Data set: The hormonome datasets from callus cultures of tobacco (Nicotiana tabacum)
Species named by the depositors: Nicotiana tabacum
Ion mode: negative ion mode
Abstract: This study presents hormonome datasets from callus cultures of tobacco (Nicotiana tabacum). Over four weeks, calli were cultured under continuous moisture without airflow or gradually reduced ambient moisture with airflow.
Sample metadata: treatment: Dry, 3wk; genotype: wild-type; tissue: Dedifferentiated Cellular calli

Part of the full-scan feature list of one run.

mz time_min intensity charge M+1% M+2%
291.135 6.06 4.0e4 - - -
289.051 6.10 9.0e3 - - -
289.181 6.13 3.5e3 - - -
291.181 6.14 3.6e4 - - -
291.054 6.14 7.3e3 - - -
289.112 6.15 1.2e3 - - -
289.102 6.18 1.5e3 - - -
289.062 6.22 1.5e3 - - -
289.120 6.29 5.0e3 - - -
289.075 6.30 1.1e4 - - -
289.050 6.30 5.0e3 - - -
291.145 6.34 3.8e4 - - -
289.112 6.35 3.1e3 - - -
291.055 6.35 1.6e4 - - -
289.058 6.36 2.2e3 - - -
289.036 6.38 2.5e3 - - -
291.181 6.42 6.0e3 - - -
289.157 6.42 5.9e3 - - -
291.045 6.43 8.6e3 - - -
290.988 6.43 2.1e3 - - -
289.061 6.44 2.5e4 - - -
291.091 6.46 7.3e4 - - -
289.120 6.50 1.2e5 - - -
291.099 6.52 2.3e4 - - -
291.158 6.52 2.3e4 - - -
289.166 6.53 3.6e5 - - -
289.129 6.53 1.8e5 - - -
291.135 6.56 2.5e7 - - -
289.051 6.57 2.1e5 - - -
291.028 6.61 4.2e4 - - -
289.153 6.63 1.8e3 - - -
291.108 6.69 2.0e4 - - -
289.129 6.69 3.1e5 - - -
289.093 6.72 8.0e4 - - -
291.099 6.72 4.9e4 - - -
291.181 6.74 8.9e3 - - -
291.126 6.76 1.9e3 - - -
289.180 6.80 1.8e3 - - -
289.049 6.83 1.2e3 - - -
291.096 6.87 4.6e5 - - -
289.002 6.88 6.1e3 - - -
289.075 6.89 8.5e3 - - -
289.112 6.89 2.1e3 - - -
289.157 6.91 2.3e3 - - -
291.108 6.92 3.4e4 - - -
289.104 6.94 4.6e3 - - -
289.112 6.95 1.3e3 - - -
289.049 6.99 2.1e3 - - -
291.181 7.00 2.4e4 - - -
289.157 7.01 1.2e3 - - -
291.072 7.01 3.5e3 - - -
291.197 7.03 2.1e3 - - -
289.075 7.07 1.6e4 - - -
291.135 7.09 1.7e5 - - -
291.145 7.13 6.7e4 - - -
291.099 7.14 5.2e4 - - -
289.061 7.14 4.5e4 - - -
289.166 7.16 1.4e5 - - -
291.091 7.16 9.3e4 - - -
291.066 7.20 4.6e3 - - -
291.009 7.20 2.5e3 - - -
290.987 7.20 1.5e3 - - -
289.012 7.21 9.8e3 - - -
289.129 7.25 2.2e5 - - -
291.099 7.28 5.9e4 - - -
289.103 7.30 8.0e3 - - -
291.065 7.34 3.5e3 - - -
289.083 7.34 5.4e4 - - -
291.127 7.35 4.8e3 - - -
289.120 7.36 8.5e4 - - -
289.093 7.38 8.6e4 - - -
289.180 7.40 1.7e3 - - -
289.036 7.41 2.7e3 - - -
289.112 7.41 1.8e3 - - -
291.073 7.44 3.0e3 - - -
289.129 7.48 3.1e5 - - -
289.166 7.48 1.5e5 - - -
291.091 7.48 9.3e4 - - -
137.049 7.53 1.3e4 - - -
137.061 7.54 4.5e3 - - -
136.991 7.54 2.0e3 - - -
141.056 7.54 2.8e4 - - -
141.017 7.55 3.7e4 - - -
137.036 7.56 3.0e3 - - -
141.019 7.59 1.9e4 - - -
137.044 7.60 7.8e2 - - -
137.036 7.61 2.6e3 - - -
141.067 7.62 1.1e3 - - -
140.986 7.64 3.8e4 - - -
137.020 7.65 4.1e4 - - -
137.029 7.67 2.9e3 - - -
137.027 7.67 2.5e3 - - -
141.031 7.68 4.1e3 - - -
136.999 7.70 1.0e3 - - -
136.991 7.72 1.7e3 - - -
140.986 7.73 3.6e4 - - -
137.035 7.76 2.7e3 - - -
137.097 7.76 1.1e3 - - -
137.029 7.78 2.3e3 - - -
141.050 7.79 2.0e4 - - -
140.994 7.81 8.3e2 - - -
137.024 7.83 3.7e5 - - -
141.092 7.87 1.2e4 - - -
137.061 7.88 1.7e4 - - -
140.986 7.90 3.4e4 - - -
137.043 7.91 1.2e3 - - -
137.036 7.93 2.8e3 - - -
141.039 7.97 9.4e2 - - -
136.974 7.97 1.6e3 - - -
137.018 8.00 5.0e3 - - -
141.050 8.00 1.2e6 - - -
137.004 8.01 2.5e3 - - -
137.032 8.03 5.6e3 - - -
137.042 8.03 4.2e3 - - -
137.019 8.04 1.6e4 - - -
137.006 8.04 4.8e3 - - -
137.018 8.04 8.4e3 - - -
137.019 8.05 2.8e4 - - -
141.070 8.06 9.3e2 - - -
137.013 8.06 4.7e3 - - -
141.031 8.08 3.1e3 - - -
137.024 8.09 3.9e6 - - -
141.067 8.10 1.1e3 - - -
137.204 8.12 3.2e3 - - -
137.008 8.17 2.4e3 - - -
137.035 8.18 3.9e3 - - -
137.061 8.22 3.8e3 - - -
137.016 8.23 9.0e2 - - -
140.986 8.24 4.0e4 - - -
137.097 8.25 2.7e3 - - -
137.044 8.25 1.6e3 - - -
137.008 8.25 1.2e3 - - -
141.013 8.26 5.4e2 - - -
137.037 8.29 2.6e3 - - -
137.019 8.30 1.9e3 - - -
140.994 8.33 7.3e2 - - -
137.061 8.35 2.6e3 - - -
140.986 8.37 4.0e4 - - -
140.986 8.42 3.9e4 - - -
137.061 8.43 3.2e3 - - -
136.999 8.43 1.2e3 - - -
137.049 8.45 4.2e3 - - -
137.052 8.46 3.0e3 - - -
137.004 8.48 1.2e3 - - -
137.019 8.50 1.1e3 - - -
141.067 8.53 7.1e2 - - -
137.061 8.54 2.9e3 - - -
137.052 8.54 1.5e3 - - -
137.097 8.56 1.4e3 - - -
140.986 8.56 3.6e4 - - -
137.004 8.58 8.5e2 - - -
141.092 8.61 1.8e4 - - -
137.044 8.61 1.3e3 - - -
137.029 8.62 1.3e3 - - -
141.031 8.63 3.5e3 - - -
137.036 8.65 2.9e3 - - -
141.050 8.65 1.1e4 - - -
137.030 8.66 1.3e3 - - -
136.999 8.66 1.2e3 - - -
137.036 8.67 2.4e3 - - -
141.056 8.69 1.6e4 - - -
136.991 8.69 2.0e3 - - -
347.135 8.72 5.2e4 - - -
349.114 8.73 4.7e4 - - -
347.089 8.75 1.2e4 - - -
347.147 8.76 1.4e4 - - -
349.069 8.77 2.2e3 - - -
347.071 8.81 2.4e3 - - -
349.187 8.81 5.7e5 - - -
349.057 8.86 9.7e4 - - -
347.102 8.87 2.4e5 - - -
349.151 8.88 3.1e5 - - -
349.177 8.90 1.9e4 - - -
347.172 8.91 7.1e5 - - -
349.223 8.93 1.2e3 - - -
349.105 8.96 1.2e4 - - -
347.125 8.97 1.3e5 - - -
347.102 9.00 2.8e5 - - -
347.190 9.03 7.7e3 - - -
347.055 9.04 1.8e3 - - -
349.163 9.04 2.0e6 - - -
347.162 9.07 5.9e4 - - -
349.223 9.11 1.9e3 - - -
347.115 9.14 5.5e4 - - -
349.094 9.20 1.8e6 - - -
349.187 9.21 1.1e6 - - -
349.115 9.24 1.4e4 - - -
347.172 9.31 3.3e5 - - -
349.131 9.40 1.2e5 - - -
347.125 9.40 4.5e6 - - -
349.141 9.42 1.6e4 - - -
349.162 9.44 2.0e3 - - -
349.069 9.45 1.9e3 - - -
346.995 9.46 8.1e4 - - -
347.115 9.48 5.4e5 - - -
179.014 9.53 2.6e4 - - -
179.108 9.55 2.2e3 - - -
179.088 9.62 4.2e4 - - -
174.122 9.63 5.9e2 - - -
178.978 9.63 2.7e4 - - -
179.119 9.71 1.6e4 - - -
179.026 9.74 9.5e2 - - -
174.049 9.76 3.8e3 - - -
174.102 9.81 7.0e2 - - -
179.002 9.81 9.5e2 - - -
174.085 9.84 1.3e5 - - -
174.122 9.88 3.6e3 - - -
179.014 9.91 4.1e4 - - -
174.056 9.95 8.0e3 - - -
178.978 9.97 2.9e4 - - -
173.986 9.98 9.2e2 - - -
174.102 10.02 5.1e2 - - -
179.035 10.07 2.1e5 - - -
179.048 10.11 9.1e4 - - -
179.010 10.19 9.1e3 - - -
179.083 10.20 2.7e3 - - -
179.002 10.22 4.1e3 - - -
179.119 10.28 1.1e4 - - -
174.097 10.29 1.9e3 - - -
179.046 10.33 1.8e3 - - -
174.065 10.35 6.0e2 - - -
173.987 10.38 4.7e3 - - -
179.046 10.39 1.4e3 - - -
179.002 10.40 1.3e3 - - -
174.122 10.41 5.1e3 - - -
174.049 10.41 2.2e3 - - -
179.071 10.44 4.3e4 - - -
179.063 10.44 5.9e3 - - -
179.060 10.46 6.8e3 - - -
174.064 10.53 8.0e2 - - -
179.056 10.54 9.4e3 - - -
179.088 10.58 3.3e5 - - -
174.028 10.59 2.3e3 - - -
174.085 10.64 4.8e4 - - -
174.110 10.68 1.6e3 - - -
174.056 10.70 1.9e4 - - -
179.046 10.73 1.8e3 - - -
179.108 10.75 2.1e3 - - -
179.046 10.87 1.5e3 - - -
179.063 10.94 1.5e3 - - -
174.110 10.95 1.3e3 - - -
179.062 11.02 1.8e3 - - -
174.028 11.05 8.2e2 - - -
174.056 11.08 1.4e4 - - -
174.020 11.08 3.7e3 - - -
174.085 11.12 3.0e4 - - -
179.062 11.15 2.2e3 - - -
174.077 11.15 7.0e3 - - -
179.014 11.17 1.6e4 - - -
178.978 11.18 2.3e4 - - -
179.071 11.21 4.8e5 - - -
179.080 11.24 2.7e3 - - -
179.046 11.26 1.8e3 - - -
179.081 11.27 1.5e3 - - -
179.056 11.27 7.1e3 - - -
179.045 11.28 1.5e3 - - -
179.024 11.29 9.3e2 - - -
174.122 11.30 1.4e4 - - -
179.087 11.31 7.3e2 - - -
179.027 11.36 3.9e3 - - -
179.035 11.38 7.1e5 - - -
179.023 11.43 1.4e3 - - -
179.024 11.46 7.2e2 - - -
269.103 11.56 7.1e4 - - -
263.104 11.56 4.7e3 - - -
263.056 11.60 9.0e3 - - -
263.041 11.61 1.9e3 - - -
269.067 11.62 4.2e3 - - -
269.212 11.65 5.7e3 - - -
269.114 11.69 1.2e3 - - -
263.092 11.71 2.8e4 - - -
269.150 11.77 1.2e3 - - -
263.069 11.77 2.6e3 - - -
269.059 11.79 1.7e3 - - -
269.076 11.81 4.4e3 - - -
263.035 11.82 3.5e3 - - -
263.140 11.82 1.7e3 - - -
269.151 11.83 1.7e3 - - -
269.059 11.88 1.2e3 - - -
269.140 11.92 1.8e5 - - -
263.112 11.97 5.1e3 - - -
269.151 11.98 2.7e3 - - -
263.041 12.01 2.0e3 - - -
269.077 12.03 1.4e5 - - -
269.167 12.05 5.4e3 - - -
263.150 12.08 1.2e4 - - -
263.035 12.08 2.1e3 - - -
269.093 12.12 1.6e4 - - -
263.129 12.13 1.2e5 - - -
269.115 12.14 3.3e3 - - -
263.140 12.16 2.3e3 - - -
263.041 12.17 2.0e3 - - -
269.103 12.18 1.9e5 - - -
269.249 12.21 1.4e3 - - -
269.078 12.21 1.3e3 - - -
263.035 12.27 2.0e3 - - -
263.070 12.27 1.1e3 - - -
269.176 12.28 1.5e4 - - -
269.088 12.29 5.4e3 - - -
269.123 12.30 6.5e3 - - -
269.023 12.33 1.7e3 - - -
263.150 12.33 7.7e5 - - -
263.041 12.36 2.9e3 - - -
269.249 12.36 1.3e3 - - -
263.034 12.37 1.4e3 - - -
269.093 12.39 4.5e4 - - -
263.104 12.41 3.6e3 - - -
269.159 12.42 6.3e3 - - -
269.046 12.43 6.0e3 - - -
262.976 12.45 3.0e3 - - -
269.114 12.45 1.3e3 - - -
269.150 12.48 7.2e3 - - -
263.069 12.49 1.7e3 - - -
263.139 12.49 1.5e3 - - -
263.165 12.50 1.8e3 - - -
269.059 12.51 2.2e3 - - -
263.035 12.53 1.9e3 - - -
269.115 12.58 1.8e3 - - -
263.092 12.58 3.0e4 - - -
263.077 12.63 6.2e4 - - -
269.078 12.64 7.1e3 - - -
263.069 12.66 5.0e3 - - -
269.150 12.70 8.3e3 - - -
263.035 12.70 1.1e3 - - -
269.059 12.73 2.1e3 - - -
269.103 12.76 6.8e4 - - -
263.129 12.87 3.2e4 - - -
263.139 12.89 4.5e3 - - -
269.176 12.90 1.4e4 - - -
269.060 12.92 6.2e3 - - -
263.077 12.93 7.3e4 - - -
269.130 12.95 6.9e4 - - -
263.165 12.97 2.1e4 - - -
269.077 12.97 2.5e3 - - -
269.046 12.98 1.6e3 - - -
262.976 13.03 1.2e3 - - -
269.166 13.06 9.6e5 - - -
263.035 13.07 1.6e3 - - -
269.175 13.11 1.2e4 - - -
263.129 13.11 1.0e6 - - -
269.119 13.12 3.4e3 - - -
269.046 13.13 2.2e3 - - -
269.082 13.14 2.2e3 - - -
268.999 13.14 9.3e2 - - -
269.025 13.15 3.2e3 - - -
263.025 13.16 3.7e3 - - -
269.140 13.18 2.6e5 - - -
263.105 13.21 6.6e3 - - -
263.035 13.21 2.7e3 - - -
263.165 13.24 2.4e3 - - -
269.249 13.26 1.1e3 - - -
268.999 13.27 3.9e4 - - -
269.103 13.31 4.7e4 - - -
269.076 13.37 1.8e3 - - -
269.159 13.39 1.2e4 - - -
263.069 13.39 1.6e3 - - -
269.114 13.40 5.8e3 - - -
269.176 13.41 2.3e4 - - -
269.046 13.46 1.4e3 - - -
268.999 13.52 1.6e4 - - -
269.151 13.53 2.3e3 - - -
269.249 13.53 1.5e3 - - -
263.069 13.54 1.5e3 - - -
269.082 13.54 7.0e3 - - -
263.069 13.66 3.5e3 - - -
263.165 13.66 1.2e3 - - -
269.151 13.66 1.6e3 - - -
263.105 13.66 6.0e3 - - -
269.114 13.67 6.7e3 - - -
269.067 13.68 2.2e3 - - -
262.988 13.69 1.0e4 - - -
263.077 13.73 7.8e4 - - -
269.129 13.74 2.1e3 - - -
269.150 13.77 4.9e3 - - -
263.094 13.77 3.6e4 - - -
269.082 13.85 3.4e4 - - -
263.140 13.85 1.4e3 - - -
263.069 13.86 1.2e3 - - -
263.035 13.91 1.6e3 - - -
263.069 13.95 1.3e3 - - -
263.165 13.97 3.2e3 - - -
269.140 13.98 7.7e5 - - -
263.150 13.99 1.5e4 - - -
263.106 13.99 3.7e3 - - -
269.067 14.00 1.8e3 - - -
269.006 14.05 1.1e3 - - -
268.999 14.08 7.8e3 - - -
263.041 14.09 2.6e3 - - -
263.035 14.10 1.4e3 - - -
263.041 14.14 2.7e3 - - -
269.046 14.19 1.4e3 - - -
269.067 14.21 2.3e3 - - -
269.082 14.21 1.7e3 - - -
263.140 14.25 8.5e2 - - -
263.035 14.26 1.8e3 - - -
263.069 14.26 1.3e3 - - -
263.166 14.26 1.1e3 - - -
269.176 14.26 6.9e4 - - -
269.006 14.31 1.4e3 - - -
269.088 14.34 9.7e3 - - -
